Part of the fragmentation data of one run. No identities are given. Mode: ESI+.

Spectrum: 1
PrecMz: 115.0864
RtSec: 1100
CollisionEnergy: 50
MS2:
(44.110, 42)
(50.489, 31)
(55.520, 32)
(70.065, 1000)
(91.886, 30)
(115.087, 44)

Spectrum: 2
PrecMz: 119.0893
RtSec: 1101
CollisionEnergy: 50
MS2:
(73.084, 1000)
(95.265, 717)
(98.639, 490)
(99.021, 684)
(102.670, 481)
(108.135, 592)
(108.594, 465)

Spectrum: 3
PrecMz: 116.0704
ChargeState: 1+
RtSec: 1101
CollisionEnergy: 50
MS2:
(70.065, 1000)
(116.070, 222)

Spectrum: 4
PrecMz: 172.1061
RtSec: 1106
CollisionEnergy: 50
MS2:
(41.635, 335)
(74.244, 360)
(78.313, 314)
(126.101, 1000)

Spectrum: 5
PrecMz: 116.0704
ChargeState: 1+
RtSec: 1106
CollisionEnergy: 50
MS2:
(70.065, 1000)
(116.071, 224)

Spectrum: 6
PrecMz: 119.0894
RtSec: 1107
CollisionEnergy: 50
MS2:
(43.621, 344)
(45.869, 438)
(57.598, 384)
(73.084, 1000)
(110.300, 407)

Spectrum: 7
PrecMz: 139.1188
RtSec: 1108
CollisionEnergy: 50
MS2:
(43.194, 840)
(62.564, 816)
(66.755, 806)
(70.065, 935)
(77.242, 866)
(111.091, 1000)

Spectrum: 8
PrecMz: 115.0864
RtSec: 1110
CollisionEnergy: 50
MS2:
(42.259, 38)
(52.506, 37)
(70.065, 1000)
(92.233, 32)
(96.542, 37)
(115.086, 72)

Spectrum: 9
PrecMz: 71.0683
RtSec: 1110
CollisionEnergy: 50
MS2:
(69.974, 48)
(71.068, 1000)

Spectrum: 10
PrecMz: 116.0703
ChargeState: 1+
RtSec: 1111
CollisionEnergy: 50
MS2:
(70.065, 1000)
(116.070, 207)

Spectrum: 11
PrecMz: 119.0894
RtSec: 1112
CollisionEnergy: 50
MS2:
(62.305, 493)
(73.084, 1000)
(84.471, 434)

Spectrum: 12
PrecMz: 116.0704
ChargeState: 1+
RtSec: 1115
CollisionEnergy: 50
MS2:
(70.065, 1000)
(116.071, 239)

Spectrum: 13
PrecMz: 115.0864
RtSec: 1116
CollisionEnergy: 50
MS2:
(47.931, 35)
(70.065, 1000)
(78.060, 41)
(115.087, 90)

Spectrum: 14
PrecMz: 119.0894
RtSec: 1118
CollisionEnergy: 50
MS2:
(43.349, 635)
(46.221, 606)
(62.609, 524)
(63.464, 550)
(73.084, 1000)
(83.116, 601)

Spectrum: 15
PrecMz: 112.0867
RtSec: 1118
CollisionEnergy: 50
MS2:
(47.009, 261)
(95.060, 730)
(112.087, 1000)

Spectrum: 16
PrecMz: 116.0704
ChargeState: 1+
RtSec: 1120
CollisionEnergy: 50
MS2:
(70.065, 1000)
(116.070, 220)

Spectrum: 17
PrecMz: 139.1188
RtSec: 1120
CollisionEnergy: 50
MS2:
(55.029, 734)
(70.065, 1000)

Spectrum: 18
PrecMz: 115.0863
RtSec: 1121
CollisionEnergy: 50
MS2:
(65.914, 31)
(70.065, 1000)
(77.093, 32)
(115.087, 68)

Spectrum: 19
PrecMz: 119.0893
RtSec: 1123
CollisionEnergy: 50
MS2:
(42.393, 697)
(50.296, 751)
(73.084, 1000)
(80.492, 692)

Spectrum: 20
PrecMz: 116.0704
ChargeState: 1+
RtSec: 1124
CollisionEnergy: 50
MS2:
(70.065, 1000)
(116.070, 208)

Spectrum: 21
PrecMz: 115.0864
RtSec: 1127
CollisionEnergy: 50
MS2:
(56.007, 36)
(70.065, 1000)
(100.004, 43)
(115.087, 77)

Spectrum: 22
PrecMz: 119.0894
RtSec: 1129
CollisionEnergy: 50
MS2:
(46.731, 759)
(73.084, 1000)
(80.731, 567)
(82.347, 498)

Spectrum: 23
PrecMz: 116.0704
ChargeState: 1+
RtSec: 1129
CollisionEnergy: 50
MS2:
(70.065, 1000)
(116.070, 221)

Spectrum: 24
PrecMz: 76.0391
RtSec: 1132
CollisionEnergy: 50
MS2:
(55.306, 348)
(76.039, 1000)

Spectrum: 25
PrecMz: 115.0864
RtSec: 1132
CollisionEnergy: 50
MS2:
(40.542, 32)
(70.065, 1000)
(103.016, 35)
(112.283, 40)
(115.087, 80)

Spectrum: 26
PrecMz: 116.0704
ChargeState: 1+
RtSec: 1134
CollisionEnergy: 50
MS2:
(70.065, 1000)
(116.070, 207)

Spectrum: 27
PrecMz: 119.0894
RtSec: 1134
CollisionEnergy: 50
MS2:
(73.084, 1000)
(77.607, 429)
(91.054, 514)
(92.750, 405)

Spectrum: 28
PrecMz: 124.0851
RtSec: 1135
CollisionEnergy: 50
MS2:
(47.552, 771)
(55.609, 887)
(85.251, 881)
(124.087, 1000)

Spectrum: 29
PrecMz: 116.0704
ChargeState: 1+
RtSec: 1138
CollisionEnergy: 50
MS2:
(70.065, 1000)
(116.070, 240)

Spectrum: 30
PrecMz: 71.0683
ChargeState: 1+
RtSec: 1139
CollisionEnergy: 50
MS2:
(42.327, 46)
(47.291, 50)
(49.164, 50)
(58.237, 49)
(71.068, 1000)

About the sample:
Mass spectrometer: Thermo Orbitrap Exploris 240
Run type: pooled QC
Sample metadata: material: Bacterial cells
Data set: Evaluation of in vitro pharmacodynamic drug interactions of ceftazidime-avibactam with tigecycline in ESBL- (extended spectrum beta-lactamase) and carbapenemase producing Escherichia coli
